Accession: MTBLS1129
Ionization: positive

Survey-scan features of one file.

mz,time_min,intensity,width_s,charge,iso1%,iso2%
621.986,4.08,2.2e5,2,-,-,-
772.471,4.08,1.8e5,2,-,-,-
620.995,4.08,1.8e5,2,-,-,-
772.220,4.08,1.4e5,2,2,108,-
770.983,4.08,1.4e5,2,2,131,-
614.759,4.08,1.3e5,2,-,-,-
617.386,4.08,1.3e5,2,-,-,-
623.564,4.08,1.2e5,2,-,-,-
520.993,4.08,1.1e5,2,-,-,-
630.393,4.08,5.7e5,2,-,-,-
630.589,4.08,3.9e5,2,1,58,-
629.602,4.08,3.6e5,2,-,-,-
620.797,4.08,3.2e5,2,-,-,-
629.197,4.08,2.4e5,2,-,-,-
782.237,4.08,2.1e5,2,2,51,-
630.794,4.08,1.9e5,2,1,45,-
617.187,4.08,1.8e5,2,-,-,-
783.476,4.08,1.7e5,2,-,-,-
782.490,4.08,1.7e5,2,-,-,-
625.993,4.08,1.7e5,2,-,-,-
783.727,4.08,1.4e5,2,1,68,-
528.329,4.08,1.4e5,2,3,56,-
623.364,4.08,1.3e5,2,1,50,34
521.657,4.08,1.0e5,2,3,75,-
629.397,4.09,4.1e5,2,-,-,-
630.188,4.09,4.0e5,2,1,52,-
639.395,4.09,3.6e5,2,1,60,-
638.402,4.09,3.3e5,2,-,-,-
629.798,4.09,1.9e5,2,-,-,-
639.602,4.09,1.9e5,2,-,-,-
639.987,4.09,1.7e5,2,-,-,-
529.163,4.09,1.5e5,2,1,49,-
626.985,4.09,1.4e5,2,-,-,-
528.162,4.09,1.2e5,2,3,73,-
632.368,4.09,1.2e5,2,1,65,55
781.987,4.09,1.1e5,2,-,-,-
794.235,4.09,1.1e5,2,2,118,-
639.198,4.09,4.8e5,2,-,-,-
638.205,4.09,4.0e5,2,-,-,-
638.992,4.09,3.2e5,2,-,-,-
